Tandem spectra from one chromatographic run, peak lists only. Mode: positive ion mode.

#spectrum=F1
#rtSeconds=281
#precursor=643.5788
peak_mz,Abund
272.0193,5.0
274.1114,4.8
319.0582,3.6
342.1356,14.9
360.1058,100.0
362.2039,3.3
374.0229,6.6
375.1837,5.0
376.1192,3.1
377.1956,3.6
378.1701,38.2
378.7204,5.6
379.1110,3.8
449.2834,3.2
493.2592,4.7
500.1781,3.2
503.9597,3.7
520.5192,4.9
537.1289,3.5
579.0195,3.7
580.0331,3.4
582.0308,3.5
589.1127,3.2
598.0784,4.3
599.2302,10.3
600.1029,3.6
607.0777,4.8
608.0659,4.0
612.9759,3.1
623.1904,4.1
624.0913,20.7
624.3224,9.2
625.1066,9.5
625.3774,3.1
626.1573,5.3
627.1767,9.6

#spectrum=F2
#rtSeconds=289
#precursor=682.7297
peak_mz,Abund
617.2263,11.5
618.2335,5.0
665.2881,100.0
666.2789,30.1

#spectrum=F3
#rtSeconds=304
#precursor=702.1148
peak_mz,Abund
261.9623,12.9
287.8354,18.9
331.8608,11.4
337.9649,17.7
349.9594,12.2
361.9594,16.8
364.1420,20.6
375.9895,12.6
377.0956,41.7
378.0764,17.2
390.0655,11.5
396.0077,12.2
408.1185,17.3
413.0906,27.7
438.0382,100.0
450.9286,11.3
462.0288,12.5
488.9302,11.8
494.2068,12.3
535.5072,12.3
572.0352,14.4
577.0208,13.8
602.8656,13.6
623.2355,15.2
638.1420,14.3
639.9127,23.0
642.0609,11.9
643.0860,23.5
656.1613,24.5
656.9752,14.4
666.9354,14.7
681.9992,62.2
682.1614,15.1
683.0400,79.1
684.0060,92.3
685.0668,52.6

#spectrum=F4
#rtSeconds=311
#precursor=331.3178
peak_mz,Abund
229.0417,6.2
243.0433,7.4
271.0018,3.1
272.0232,5.9
273.0262,100.0
274.0744,10.7
285.0236,3.9
286.0142,3.7
312.0519,4.0
312.9856,14.2
314.0807,7.8

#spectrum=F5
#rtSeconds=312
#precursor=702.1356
peak_mz,Abund
364.1487,15.4
388.9820,11.5
393.1301,10.1
415.0359,11.0
432.0429,13.1
437.0838,10.3
438.0205,10.4
439.0479,12.8
448.0714,12.9
456.1485,14.2
527.0315,17.6
528.1150,9.8
531.1311,13.0
575.1261,11.5
621.1959,11.6
637.1172,21.6
638.0558,25.5
639.1528,21.8
640.1802,100.0
641.1913,41.0
642.0876,14.5
642.3701,13.5
652.0023,9.8
655.0566,12.0
656.1075,15.9
664.1136,30.2
665.1230,16.8
665.9861,21.8
666.3729,12.4
667.1996,10.3
670.0969,12.2
682.1257,54.3
683.1417,55.7
684.1256,19.9
685.0684,54.4
692.1351,15.6

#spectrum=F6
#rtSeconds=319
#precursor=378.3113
peak_mz,Abund
299.1194,3.7
342.1077,38.3
343.1219,8.2
359.1372,14.7
360.1360,100.0
361.1468,18.4

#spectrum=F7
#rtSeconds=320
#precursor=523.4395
peak_mz,Abund
205.0323,6.6
325.0956,8.2
341.1076,100.0
342.1079,23.4
343.1252,68.5
489.1001,4.5
504.1500,12.3
505.2170,16.7
506.1550,9.7
507.0544,5.3

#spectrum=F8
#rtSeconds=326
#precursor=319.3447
peak_mz,Abund
177.0276,3.3
193.0957,5.7
205.0515,4.7
221.0176,3.2
231.0843,9.2
231.9726,3.3
254.9869,5.6
257.1409,7.0
265.0365,8.3
267.0273,5.2
271.1510,3.8
273.1826,4.9
275.0802,3.5
277.1199,4.7
281.0428,3.8
282.0244,4.6
283.0774,84.6
284.0950,10.8
299.0460,23.2
300.0487,14.8
301.1031,100.0
302.0617,9.2

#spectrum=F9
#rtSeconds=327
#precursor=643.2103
peak_mz,Abund
209.0908,4.7
322.0967,16.1
373.0483,4.9
390.0056,16.8
393.1299,5.5
411.1931,98.2
412.1872,20.1
460.1385,3.4
486.1295,5.8
488.0762,5.8
536.3118,9.6
565.1879,3.1
595.1295,3.2
607.0830,4.5
608.1813,3.2
623.1591,100.0
623.6313,3.5
624.1373,64.1
625.2512,67.6
626.2891,27.1

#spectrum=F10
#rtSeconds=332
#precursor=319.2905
peak_mz,Abund
177.0028,3.7
187.0625,4.7
204.9581,3.5
217.0917,5.7
231.0533,18.6
232.0061,4.1
233.0019,3.5
249.0267,5.5
255.0865,5.7
257.0794,10.7
265.0349,9.0
267.0755,6.2
283.1004,65.8
284.0875,10.9
299.0236,4.3
301.0688,100.0
302.1057,15.0

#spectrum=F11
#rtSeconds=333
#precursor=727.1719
peak_mz,Abund
373.0665,15.5
374.1063,4.2
375.0992,100.0
376.0805,11.8
389.9901,5.2
391.0853,3.5
392.0932,3.0
690.1391,3.1
708.1370,10.9
709.1545,5.3
709.3351,4.7
710.1781,4.8

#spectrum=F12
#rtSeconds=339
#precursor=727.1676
peak_mz,Abund
328.1012,4.3
375.1259,6.8
390.0417,7.2
391.0823,8.8
427.2964,3.7
434.2312,3.7
459.0671,13.3
557.0797,5.3
559.2513,4.6
578.0941,4.8
579.2185,5.3
622.1175,5.3
625.0336,6.1
628.1321,4.6
637.0883,5.2
638.0767,5.7
639.1384,4.4
645.2249,4.1
654.1324,3.8
663.1024,3.9
671.1522,4.4
672.1443,4.4
673.1349,4.6
689.1546,5.9
690.1859,15.5
691.1615,9.8
692.1183,7.2
693.1765,7.6
694.1103,20.1
695.1068,19.3
707.1274,35.7
707.5115,4.0
708.1733,37.9
709.2962,100.0
710.2939,46.5
725.3819,21.7

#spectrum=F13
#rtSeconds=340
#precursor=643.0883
peak_mz,Abund
181.1145,7.1
198.9685,4.3
203.2033,9.9
302.0327,4.9
303.9009,8.1
305.0743,4.3
321.8461,5.6
322.1504,11.1
323.0411,7.0
331.1041,5.2
374.0605,5.7
380.9709,5.1
389.9630,6.7
411.1842,85.8
412.2520,24.0
507.1387,4.6
509.1147,5.0
511.1713,4.3
513.3457,5.0
536.2116,5.9
570.9922,5.4
579.2001,5.6
580.0707,18.7
597.1447,5.7
598.1598,31.4
599.1346,8.9
606.2312,7.4
607.1121,14.5
623.2216,53.8
623.5418,4.7
624.1313,100.0
625.0897,31.4
625.3259,13.2
626.1028,12.2
626.3064,11.6
627.0789,4.5

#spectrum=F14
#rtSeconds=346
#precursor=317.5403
peak_mz,Abund
137.9066,8.6
155.1058,11.0
160.9628,9.7
186.9904,6.3
189.0345,7.8
201.1366,10.9
205.0191,15.3
207.0363,6.2
213.1158,6.5
217.0243,7.4
218.0528,5.7
218.9907,5.2
233.0181,7.8
238.2101,7.6
239.0061,7.6
247.0673,11.1
253.0502,6.5
255.1365,8.1
256.2018,11.2
257.0443,20.0
258.9790,10.4
262.2407,7.4
265.8392,7.1
267.9992,5.2
275.0432,32.2
280.0035,6.5
281.0837,17.7
282.0771,8.4
283.1511,7.7
286.0074,5.9
297.0738,6.0
297.9828,23.5
298.1980,5.7
299.0541,100.0
300.1013,12.7
301.0152,32.4

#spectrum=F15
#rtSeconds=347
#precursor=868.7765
peak_mz,Abund
396.3610,4.8
514.0889,3.1
515.0621,3.2
517.0637,3.2
560.2444,6.6
704.4235,4.8
706.4324,18.2
707.4340,7.6
722.4225,9.9
760.1815,3.5
848.4138,5.3
849.2155,3.8
850.4640,100.0
851.4312,46.3
852.4593,14.1
866.4208,13.0

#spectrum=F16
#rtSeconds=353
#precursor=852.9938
peak_mz,Abund
398.3038,24.0
399.3296,5.2
560.3395,3.7
706.4185,100.0
707.4282,39.2
708.3914,10.1

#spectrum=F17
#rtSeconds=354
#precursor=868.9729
peak_mz,Abund
380.2377,4.8
381.3655,3.4
398.3072,99.4
399.3053,19.5
400.3152,6.7
560.2953,5.8
561.2759,4.4
706.3424,93.9
706.4726,19.5
707.5098,42.9
708.3695,7.0
722.4014,100.0
723.3848,49.1
724.3954,16.7

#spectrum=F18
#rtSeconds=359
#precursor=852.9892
peak_mz,Abund
398.3412,23.6
399.3371,5.3
706.4197,100.0
707.4037,46.1
708.4304,10.2

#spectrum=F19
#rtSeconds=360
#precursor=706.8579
peak_mz,Abund
380.3582,7.2
398.3326,38.5
399.3014,11.6
560.3375,100.0
561.3593,40.0
562.3176,10.5

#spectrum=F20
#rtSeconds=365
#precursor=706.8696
peak_mz,Abund
366.3121,3.4
380.3094,5.6
398.3521,45.9
399.3484,12.5
560.3334,100.0
561.3315,39.4
562.3463,10.1
687.0984,3.5

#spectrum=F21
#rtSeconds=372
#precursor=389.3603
peak_mz,Abund
150.9234,22.5
160.0218,58.4
200.9903,21.8
225.1344,27.4
227.0842,25.3
241.0223,20.9
250.3037,34.0
269.0172,37.4
270.1785,24.2
287.0397,100.0
303.9282,23.4
306.9705,36.4
314.1780,23.2
318.1470,24.9
321.0365,45.0
328.9758,68.6
329.2062,69.5
329.9593,28.5
335.2230,22.1
343.0570,26.8
343.3100,23.5
343.9910,35.2
344.8982,36.1
346.1916,25.0
348.0532,48.5
352.1468,41.6
353.1161,25.4
357.1414,59.8
358.1783,24.5
370.1563,25.8
371.1157,70.1
372.0632,43.0
373.0565,68.7
379.9594,21.3
382.2418,28.0
387.3036,43.6

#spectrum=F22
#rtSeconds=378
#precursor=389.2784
peak_mz,Abund
138.9427,8.0
158.0828,17.8
158.9592,11.2
164.9278,9.5
176.0219,10.2
188.9904,9.8
199.1469,13.6
237.0219,15.0
242.9592,11.9
261.1468,14.8
262.1155,23.0
289.0527,17.3
291.0844,7.8
303.9523,8.3
307.3057,23.0
310.9963,8.3
323.2971,11.2
329.0649,73.7
335.9598,20.1
336.2213,9.0
339.3366,11.7
341.1171,28.5
342.0218,26.4
343.0003,27.4
343.9282,24.6
344.9906,10.4
346.9974,22.0
351.1822,11.9
356.1067,26.2
359.2343,7.9
369.1038,29.3
370.1838,91.0
371.1821,100.0
372.1295,27.5
373.1193,9.2
378.1841,19.8

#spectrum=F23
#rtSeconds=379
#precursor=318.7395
peak_mz,Abund
165.0213,4.7
175.0742,7.4
177.0663,4.6
189.0150,3.2
201.0425,5.1
217.0207,4.2
219.0822,4.5
231.0047,39.1
232.0684,3.9
241.0810,4.4
245.1025,6.9
248.9985,14.1
255.0994,6.2
257.1146,9.8
259.0862,4.8
265.0905,7.4
267.0236,47.7
268.0940,5.1
271.1489,7.9
273.0777,6.2
274.2132,3.8
281.1019,10.3
283.0905,43.2
284.1317,4.9
299.0965,100.0
300.0578,13.6
301.0885,61.3
302.1553,6.2

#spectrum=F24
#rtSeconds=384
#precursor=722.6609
peak_mz,Abund
317.9908,6.7
370.0224,8.1
371.0500,8.2
372.0760,22.4
373.0681,5.9
388.0665,32.3
389.0439,33.4
390.0526,22.3
529.1351,5.2
578.0526,5.9
590.0550,5.3
596.0718,5.4
607.0587,7.1
608.1121,4.8
634.0930,19.7
635.0629,10.8
636.0624,7.1
642.1813,7.4
643.0527,4.6
652.1257,5.5
653.0056,5.2
658.1379,5.4
660.1078,12.4
661.0363,5.2
676.1577,10.0
677.1735,5.6
678.0803,23.6
679.0947,9.5
680.1278,5.4
686.1777,28.7
687.1073,9.3
688.1602,7.0
702.1302,9.4
704.1279,100.0
705.1237,40.2
706.1046,20.5

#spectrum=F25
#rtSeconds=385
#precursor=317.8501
peak_mz,Abund
203.0634,3.0
205.0695,4.9
231.0416,9.8
239.0890,6.1
243.0774,5.9
244.9959,4.3
249.0210,4.6
255.1115,8.0
257.0945,11.4
263.0454,3.1
267.0578,10.9
281.1108,16.9
282.0817,3.1
283.0448,5.9
299.0761,100.0
300.0691,22.8
301.0979,8.4

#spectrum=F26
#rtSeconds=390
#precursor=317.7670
peak_mz,Abund
125.0492,6.2
193.0703,15.0
194.0706,3.0
201.1597,3.5
203.0853,4.2
205.0430,45.4
213.0591,3.3
215.0416,4.2
217.0261,6.1
218.9869,4.4
231.0554,17.9
239.0757,8.1
243.0697,3.8
245.0319,4.0
247.0271,9.2
249.0371,8.3
253.0943,4.9
255.0863,14.0
257.0672,23.9
258.0124,5.0
265.0629,22.7
266.9964,16.0
273.1019,3.9
274.1752,3.2
275.1096,4.0
281.0743,16.3
282.0986,5.0
283.0891,51.2
299.0783,100.0
300.0327,17.9
301.1119,65.9

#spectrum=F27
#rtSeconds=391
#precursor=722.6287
peak_mz,Abund
287.2096,10.5
291.9454,10.2
372.0370,13.0
388.0241,28.3
389.0511,30.7
389.9554,33.6
404.1336,16.6
404.9983,10.0
415.3165,9.5
490.5540,11.9
577.2944,15.5
580.0942,10.1
589.9915,12.1
590.3311,9.8
606.9629,14.6
624.1407,14.1
635.0334,15.4
636.0327,18.7
641.1415,10.8
642.0170,19.3
643.0618,16.5
643.2697,22.9
660.0257,12.6
662.1592,14.2
678.0841,12.0
680.2275,36.9
685.1781,11.8
686.1038,15.0
686.3876,11.0
687.0895,15.6
688.1818,28.2
703.2476,48.7
704.2187,100.0
705.2004,84.6
706.1699,79.9
720.4548,12.5

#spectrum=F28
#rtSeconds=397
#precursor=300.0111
peak_mz,Abund
187.0760,13.6
189.0522,3.3
213.0660,4.4
215.0807,6.0
217.0636,5.6
225.1324,3.1
229.0661,4.3
231.0599,37.0
232.0455,5.2
237.0682,3.0
239.0988,10.6
241.0543,10.0
253.0853,8.8
255.0918,5.4
257.0950,12.7
263.0532,12.1
264.0736,3.9
271.0959,4.6
281.0762,100.0
282.0653,17.2

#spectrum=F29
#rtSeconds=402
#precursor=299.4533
peak_mz,Abund
187.0636,9.7
213.0649,4.2
215.0030,3.9
217.0873,7.2
231.0110,30.8
232.0442,5.8
237.1100,3.6
239.0272,8.8
241.0570,12.0
243.0201,3.4
253.0494,9.0
255.0526,4.4
257.0772,8.8
263.0810,11.3
271.0537,3.6
281.0714,100.0
282.0898,13.6

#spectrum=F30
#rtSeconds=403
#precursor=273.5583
peak_mz,Abund
165.0016,43.7
166.0148,3.9
193.0165,5.3
213.0747,3.6
227.1065,8.8
228.0298,3.2
229.0524,16.0
231.0422,4.4
237.0807,8.7
255.0694,100.0
256.0562,9.2

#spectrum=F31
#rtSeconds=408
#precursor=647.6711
peak_mz,Abund
500.3198,9.2
501.2980,3.6
506.2939,3.4
557.3262,25.8
558.3128,5.6
575.3560,5.5
576.3373,4.2
583.3111,5.8
585.2968,18.3
586.2376,3.2
601.3475,15.9
602.3684,3.6
603.3085,100.0
604.2794,28.3
605.2985,5.8
611.3213,10.2
612.3231,4.2
619.3184,14.5
620.3803,4.9
629.2762,70.5
630.3359,24.5
631.2870,7.3

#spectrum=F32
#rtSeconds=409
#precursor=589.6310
peak_mz,Abund
181.1159,12.3
209.0893,19.3
210.0904,3.3
268.1490,16.7
293.3054,4.3
322.1519,100.0
323.1432,16.6
381.1932,24.7
382.2138,3.7
393.1864,81.9
394.1438,6.5
476.1664,8.1
571.2337,4.4
572.3246,3.9

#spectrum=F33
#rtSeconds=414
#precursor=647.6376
peak_mz,Abund
472.2782,3.2
500.3561,7.9
506.3148,3.9
557.3507,31.2
558.3029,11.2
575.3163,8.4
576.2953,4.5
585.3029,16.4
586.3069,4.2
601.3979,12.0
602.3262,5.1
603.2859,100.0
604.2889,32.1
605.3062,5.2
611.3226,8.5
619.3290,11.2
620.3599,5.5
629.2967,82.3
630.2943,24.6
631.2726,3.5

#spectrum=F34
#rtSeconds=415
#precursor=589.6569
peak_mz,Abund
181.0987,11.6
182.0388,3.1
209.0820,24.4
268.1060,10.2
294.1266,4.9
322.1503,100.0
323.1378,15.4
381.2561,20.3
382.2036,5.2
393.2142,73.9
394.2386,13.4
476.1996,7.1
571.2698,3.4

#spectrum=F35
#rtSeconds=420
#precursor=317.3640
peak_mz,Abund
189.1261,3.4
203.0294,7.3
205.0273,4.2
212.9891,4.2
214.9547,3.1
218.9700,5.0
231.0098,41.5
231.9727,6.6
249.0449,19.3
253.1382,3.8
254.9689,6.0
257.0010,3.3
266.9919,42.5
268.0438,5.9
273.0619,6.4
281.0733,22.5
282.1027,5.7
299.0523,100.0
300.1412,10.5

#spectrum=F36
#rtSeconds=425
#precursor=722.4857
peak_mz,Abund
372.0716,3.8
388.1614,3.4
389.0452,5.1
390.0149,3.6
634.0533,6.4
635.0126,3.6
653.0621,3.6
660.1204,4.2
678.1416,7.6
686.1130,17.9
687.0721,3.9
702.2930,5.2
703.1818,9.0
704.1347,100.0
705.1265,44.2
706.1355,18.0

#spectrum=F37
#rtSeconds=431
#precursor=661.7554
peak_mz,Abund
449.2101,6.0
472.3181,11.7
473.2630,3.7
493.2797,4.0
500.2987,6.6
516.3503,3.2
557.3129,19.8
558.2780,5.7
585.2850,15.0
586.3378,6.6
601.3395,47.4
602.3565,15.8
611.3121,14.0
612.3299,6.3
617.3228,100.0
618.2798,31.7
619.3466,6.6
629.2815,16.8
630.2762,5.7
633.3054,6.5
643.3518,4.9

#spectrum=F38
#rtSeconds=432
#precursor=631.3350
peak_mz,Abund
313.0844,3.3
377.2323,11.4
387.0711,3.2
405.3108,10.5
406.1363,4.4
415.1538,4.7
432.1489,3.1
433.2545,8.9
449.2558,3.4
472.1804,3.2
477.2937,5.3
490.2823,43.5
491.2795,16.3
500.3058,23.2
501.2473,14.7
517.2429,4.1
518.2927,7.9
527.3325,3.2
532.3090,8.1
559.3348,6.0
585.3133,46.6
586.3441,13.0
587.3032,5.4
595.1680,6.1
596.1650,4.5
602.2290,3.1
603.2923,100.0
604.3156,36.2
605.3900,7.6
611.7756,4.6
612.1215,4.5
613.3031,52.1
614.2431,9.7
615.2260,3.2

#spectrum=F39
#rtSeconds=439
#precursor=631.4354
peak_mz,Abund
387.0612,5.3
415.0879,4.7
433.2131,5.0
472.1028,3.8
477.2690,4.9
484.0188,10.4
485.0389,4.6
490.2694,32.6
491.2109,10.9
500.2891,30.0
501.2587,14.9
502.2265,3.8
518.2403,6.2
528.2261,4.9
532.2943,10.0
573.9560,8.7
575.1241,6.9
583.2767,4.0
585.3326,44.1
586.2918,19.6
587.0667,9.3
587.3876,4.7
588.0277,5.6
589.0488,6.4
590.0421,8.5
595.1054,9.0
601.3022,6.1
603.3315,100.0
604.3151,23.5
605.3595,7.5
611.2397,8.4
612.2465,5.8
613.3019,42.1
614.2679,18.8
615.2473,5.5
629.2101,4.9

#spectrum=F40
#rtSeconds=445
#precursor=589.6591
peak_mz,Abund
181.1211,11.8
209.0950,17.0
268.1066,10.5
294.1357,3.4
321.3461,7.7
322.1169,100.0
323.0995,27.7
353.1782,3.0
381.1984,20.4
382.0849,4.2
393.2091,89.6
394.2231,14.6
476.2874,14.2
477.2142,6.8
506.2311,32.1
552.9967,4.3
561.2546,3.2
570.1841,5.3
571.0792,19.3
572.0713,3.7
573.2095,5.1
578.8968,3.3

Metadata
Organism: Fungi
MS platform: amaZon X
Preparation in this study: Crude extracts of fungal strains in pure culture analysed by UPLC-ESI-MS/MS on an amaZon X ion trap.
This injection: method: UPLC-ESI-MS/MS, amaZon X; material: crude extract of pure fungal culture; setting: root endosphere isolate
Project: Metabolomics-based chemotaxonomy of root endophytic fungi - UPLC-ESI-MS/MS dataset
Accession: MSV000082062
